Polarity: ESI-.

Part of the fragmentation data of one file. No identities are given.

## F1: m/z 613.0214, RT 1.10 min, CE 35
peak_mz: 402.9824 420.9929 421.9962
Int.: 0.04 1.00 0.09

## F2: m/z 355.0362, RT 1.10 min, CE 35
peak_mz: 241.9273
Int.: 1.00

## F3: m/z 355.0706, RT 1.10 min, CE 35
peak_mz: 241.9355
Int.: 1.00

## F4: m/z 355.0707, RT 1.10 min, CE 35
peak_mz: 241.9475 242.8630
Int.: 1.00 0.09

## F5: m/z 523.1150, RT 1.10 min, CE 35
peak_mz: 354.9841 355.9490
Int.: 1.00 0.14

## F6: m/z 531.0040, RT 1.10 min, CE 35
peak_mz: 335.0488 336.0516 432.8442 433.0258 433.8194 434.0280
Int.: 1.00 0.08 0.17 0.48 0.06 0.05

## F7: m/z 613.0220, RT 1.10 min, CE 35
peak_mz: 402.9828 420.9934 421.9968 422.7424
Int.: 0.04 1.00 0.09 0.32

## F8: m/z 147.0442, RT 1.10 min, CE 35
peak_mz: 85.0377 129.0316
Int.: 0.07 1.00

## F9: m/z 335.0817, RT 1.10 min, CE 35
peak_mz: 167.0366 168.0408
Int.: 1.00 0.04

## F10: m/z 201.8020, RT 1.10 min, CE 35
peak_mz: 79.9568 84.0450 96.9596 112.0401 122.0606 128.0349 136.9910 139.1124 140.0711 145.0978 156.0660 156.9590 157.1341 158.0452 158.0816 159.1134 164.8358 166.8329 183.1135 184.0248 184.0611 184.1165
Int.: 0.12 0.15 0.13 0.41 0.08 0.21 0.45 0.18 0.17 0.51 0.21 0.98 0.10 0.13 0.14 0.33 0.65 0.21 1.00 0.49 0.33 0.10

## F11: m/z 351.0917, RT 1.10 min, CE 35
peak_mz: 115.0153 175.0421 176.0456 193.0544 303.0651
Int.: 0.04 1.00 0.05 0.04 0.03

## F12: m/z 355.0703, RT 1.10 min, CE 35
peak_mz: 242.0000 243.0041
Int.: 1.00 0.07

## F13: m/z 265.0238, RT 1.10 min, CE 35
peak_mz: 96.9690 167.0365 168.0404
Int.: 0.08 1.00 0.05

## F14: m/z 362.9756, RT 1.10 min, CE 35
peak_mz: 167.0205 264.9976 266.0014
Int.: 0.28 1.00 0.05

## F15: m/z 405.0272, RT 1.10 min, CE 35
peak_mz: 191.0193 192.0227 286.9698 302.9933 387.0179 388.0214
Int.: 1.00 0.18 0.03 0.03 0.12 0.05

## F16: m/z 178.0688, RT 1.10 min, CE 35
peak_mz: 134.0018
Int.: 1.00

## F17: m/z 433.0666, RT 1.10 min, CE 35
peak_mz: 167.0345 241.9988 243.0019 335.0801 336.0833 414.1779 415.1489 415.8991
Int.: 0.07 0.17 0.06 1.00 0.12 0.09 0.08 0.04

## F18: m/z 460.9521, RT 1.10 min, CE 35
peak_mz: 167.0203 194.9458 264.9974 292.9226 362.9743 363.9770
Int.: 0.10 0.03 0.68 0.04 1.00 0.05

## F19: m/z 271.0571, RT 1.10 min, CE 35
peak_mz: 71.0127 96.0073 116.0046 123.0062 139.0482 155.0507 156.0460 166.9453 168.8860 169.0296 171.0022 173.0526 183.0729 183.0832 184.9552 212.0145 227.0612 227.0754 228.0652 228.0790 252.9427 253.0396
Int.: 0.09 1.00 0.11 0.09 0.14 0.95 0.09 0.20 0.08 0.36 0.08 0.35 0.15 0.08 0.11 0.11 0.39 0.97 0.08 0.07 0.09 0.08

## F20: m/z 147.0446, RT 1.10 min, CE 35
peak_mz: 128.9655
Int.: 1.00

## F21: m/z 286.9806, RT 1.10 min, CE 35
peak_mz: 167.0036
Int.: 1.00

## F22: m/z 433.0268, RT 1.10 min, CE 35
peak_mz: 167.0202 334.8635 335.0489 336.0518 414.8066
Int.: 0.04 0.06 1.00 0.11 0.08

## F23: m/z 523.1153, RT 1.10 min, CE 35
peak_mz: 354.9629 355.9561 355.9921
Int.: 1.00 0.07 0.07

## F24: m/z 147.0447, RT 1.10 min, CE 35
peak_mz: 85.0381 129.0320
Int.: 0.09 1.00

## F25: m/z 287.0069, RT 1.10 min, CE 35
peak_mz: 167.0329
Int.: 1.00

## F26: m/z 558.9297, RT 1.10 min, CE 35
peak_mz: 175.0239 264.9974 292.9230 362.9742 363.9769 396.1141 460.9512 461.7984 461.9538 480.1351 540.1563 541.1594
Int.: 0.06 0.24 0.04 0.68 0.03 0.19 1.00 0.16 0.04 0.03 0.22 0.05

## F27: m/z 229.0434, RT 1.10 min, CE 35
peak_mz: 141.0547 142.0387 143.0421 167.0365 185.0487
Int.: 0.05 1.00 0.04 0.07 0.31

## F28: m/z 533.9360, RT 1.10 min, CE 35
peak_mz: 297.9890 315.9996 341.9062 341.9785 364.8973 366.8980 435.8911 435.9577 436.9640 446.0260 490.0158
Int.: 0.05 0.20 0.05 0.11 0.09 0.23 0.06 1.00 0.21 0.06 0.22

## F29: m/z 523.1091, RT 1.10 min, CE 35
peak_mz: 241.9956 355.0646 356.0679 377.0486 487.2077
Int.: 0.04 1.00 0.11 0.04 0.07

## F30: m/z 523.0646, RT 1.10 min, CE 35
peak_mz: 241.9757 355.0348 356.0379 410.0041 487.1660
Int.: 0.05 1.00 0.11 0.04 0.03
